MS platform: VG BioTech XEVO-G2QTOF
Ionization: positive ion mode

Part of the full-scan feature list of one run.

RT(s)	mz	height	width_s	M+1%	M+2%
134	123.043	1.6e2	6	-	-
134	179.036	1.4e2	4	-	-
134	111.018	3.6e2	3	-	-
134	291.082	1.4e2	4	-	-
134	307.083	2.4e2	2	-	-
134	153.127	1.8e2	4	-	-
134	247.137	1.6e2	2	-	-
134	188.128	3.2e2	2	-	-
134	138.053	2.9e2	1	-	-
134	308.096	2.3e2	3	-	-
134	182.982	2.1e2	2	-	-
134	129.017	2.1e2	7	-	-
134	130.006	1.9e2	3	-	-
134	353.086	1.7e2	2	-	-
134	159.962	1.5e2	3	-	-
135	155.070	1.6e2	1	-	-
135	84.044	2.0e2	4	-	-
135	184.987	2.3e2	3	-	-
135	418.207	1.3e2	2	-	-
136	531.136	1.6e2	5	-	-
136	147.930	1.3e2	5	-	-
136	138.057	1.7e2	2	-	-
137	107.050	1.9e2	1	-	-
137	361.137	1.9e2	2	-	-
137	190.087	1.7e2	4	-	-
137	158.574	1.4e2	2	-	-
137	135.568	1.4e2	3	-	-
137	127.071	1.3e2	2	-	-
138	103.054	4.4e2	3	-	-
138	192.065	1.6e2	4	-	-
138	158.068	3.0e2	1	-	-
138	158.079	1.7e2	6	-	-
138	517.161	1.5e2	3	41	-
138	542.219	3.5e2	3	-	-
138	113.963	2.5e2	2	-	-
138	190.144	1.6e2	2	-	-
138	99.080	1.5e2	3	-	-
138	206.052	1.5e2	2	-	-
139	237.090	2.6e2	4	-	-
139	112.017	2.2e2	4	-	-
140	127.074	3.0e2	3	-	-
140	307.087	2.0e2	4	-	-
142	415.103	2.0e2	4	-	-
142	308.090	2.0e2	6	-	-
142	128.950	4.4e2	8	-	-
142	186.953	3.1e2	1	-	-
142	384.118	2.4e2	2	-	-
142	195.123	1.6e2	4	-	-
143	154.987	1.7e2	2	-	-
143	219.134	2.3e2	3	-	-
143	149.930	1.4e2	1	-	-
143	169.978	4.3e2	2	-	-
143	182.985	3.1e2	8	-	-
143	130.051	2.1e2	1	-	-
143	184.982	1.6e2	4	-	-
143	130.007	2.1e2	6	-	-
144	331.082	3.8e2	2	-	-
144	331.077	2.5e2	5	-	-
144	252.141	1.8e2	3	-	-
144	96.961	1.8e2	2	-	-
144	129.019	1.8e2	2	-	-
144	113.063	1.3e2	1	-	-
144	171.992	2.3e2	21	-	-
144	307.084	1.8e2	1	-	-
144	125.062	1.4e2	3	-	-
145	221.602	2.5e2	2	-	-
145	169.970	2.4e2	2	-	-
145	112.019	1.5e2	3	-	-
145	198.598	2.5e2	2	-	-
145	116.071	2.3e2	3	-	-
145	157.130	2.0e2	1	-	-
145	128.953	3.5e2	3	-	-
145	116.068	1.8e2	3	-	-
145	113.060	1.6e2	2	-	-
145	234.114	1.6e2	1	-	-
145	120.082	1.3e2	3	-	-
146	198.603	3.0e2	2	-	-
146	153.126	2.1e2	8	-	-
146	102.015	1.3e2	4	-	-
146	113.965	1.4e2	3	-	-
147	299.134	2.0e2	3	-	-
147	157.134	1.7e2	3	-	-
147	182.990	1.4e2	4	-	-
147	762.118	3.3e2	7	-	-
147	139.037	2.6e2	6	-	-
148	203.136	2.4e2	2	-	-
148	736.163	1.8e2	5	71	-
148	177.057	1.6e2	7	-	-
148	297.072	1.5e2	4	-	-
148	735.157	1.4e2	5	-	-
148	321.146	1.3e2	5	-	-
148	158.081	3.9e2	5	-	-
148	692.171	3.5e2	5	-	-
148	393.063	3.4e2	5	-	-
148	396.126	3.2e2	5	-	-
148	341.070	3.1e2	5	-	-
148	726.231	3.0e2	7	46	-
148	762.106	2.6e2	6	-	-
148	531.121	2.1e2	5	-	-
148	113.963	1.9e2	6	-	-
148	151.035	1.9e2	5	-	-
148	724.222	1.7e2	4	-	-
148	735.645	1.3e2	6	-	-
151	181.049	3.8e2	5	-	-
151	157.049	3.7e2	4	-	-
151	135.044	3.5e2	6	-	-
151	705.189	3.2e2	6	-	-
151	193.071	2.8e2	5	-	-
151	689.180	2.4e2	8	-	-
151	763.108	2.4e2	5	-	-
151	516.132	2.3e2	6	-	-
151	393.055	2.3e2	6	-	-
151	689.162	2.3e2	7	-	-
151	370.117	2.1e2	3	-	-
151	1417.389	1.5e2	5	-	-
151	408.013	1.4e2	5	-	-
151	398.135	1.3e2	5	-	-
151	298.162	3.2e2	4	-	-
151	408.002	1.8e2	5	-	-
151	727.216	1.8e2	7	-	-
151	323.053	1.6e2	5	-	-
151	281.099	1.5e2	3	-	-
151	338.090	1.4e2	6	-	-
151	449.043	1.3e2	6	-	-
152	179.030	3.4e2	5	-	-
152	354.094	2.3e2	6	-	-
152	374.073	1.7e2	7	-	-
152	147.930	1.7e2	3	-	-
152	723.175	1.7e2	6	-	-
152	745.132	1.6e2	6	-	-
153	353.079	2.2e2	2	-	-
153	169.086	2.1e2	2	-	-
153	307.083	1.3e2	3	-	-
153	184.985	1.6e2	1	-	-
153	705.167	3.7e2	1	-	-
153	387.196	1.8e2	3	-	-
153	186.961	1.5e2	3	-	-
153	110.020	2.9e2	2	-	-
153	154.990	2.2e2	3	-	-
153	149.932	1.8e2	5	-	-
153	129.017	1.5e2	3	-	-
154	148.059	2.4e2	10	-	-
154	706.167	2.0e2	2	-	-
154	660.174	1.6e2	3	-	-
154	105.070	3.5e2	3	-	-
154	139.041	2.0e2	2	-	-
154	188.958	1.3e2	2	-	-
154	335.114	4.1e2	2	23	-
154	342.207	3.9e2	2	-	-
154	122.096	3.4e2	3	-	-
154	139.038	2.5e2	4	-	-
154	186.953	2.3e2	2	-	-
154	113.964	1.6e2	3	-	-
154	89.506	1.5e2	4	-	-
155	182.984	3.3e2	5	-	-
155	691.166	1.7e2	2	-	-
155	129.021	1.4e2	2	-	-
155	342.212	3.9e2	4	17	-
155	130.007	3.2e2	2	-	-
155	375.099	3.2e2	2	-	-
155	381.056	1.4e2	2	-	-
155	102.011	1.4e2	9	-	-
155	135.101	3.0e2	2	-	-
155	171.992	1.8e2	3	-	-
155	113.962	1.6e2	10	-	-
156	707.176	3.4e2	2	-	-
156	747.140	2.6e2	7	-	-
156	199.987	1.8e2	6	-	-
156	130.011	1.4e2	1	-	-
156	707.198	1.4e2	2	-	-
156	128.950	4.0e2	6	-	-
156	113.060	1.9e2	2	-	-
156	693.202	1.3e2	2	-	-
157	169.973	2.4e2	3	-	-
157	325.089	2.2e2	1	-	-
157	112.018	2.0e2	3	-	-
157	115.074	1.7e2	1	-	-
157	171.996	1.3e2	2	-	-
157	202.948	3.3e2	2	-	-
157	515.103	2.7e2	3	-	-
157	250.132	3.6e2	2	-	-
157	692.177	2.9e2	2	-	-
157	710.193	2.9e2	3	-	-
157	689.183	1.9e2	1	-	-
157	447.112	1.8e2	5	-	-
157	307.078	1.5e2	4	-	-
157	147.930	1.3e2	2	-	-
157	169.086	1.3e2	3	-	-
158	308.086	1.9e2	2	-	-
158	317.098	1.3e2	2	-	-
158	186.957	2.8e2	4	-	-
158	130.051	1.8e2	2	-	-
158	354.096	1.7e2	1	-	-
158	166.087	1.6e2	1	-	-
158	518.128	1.6e2	6	-	-
158	710.217	2.2e2	2	-	-
158	89.506	1.6e2	6	-	-
158	325.069	3.3e2	2	-	-
159	229.152	1.8e2	5	-	-
159	148.061	1.8e2	11	-	-
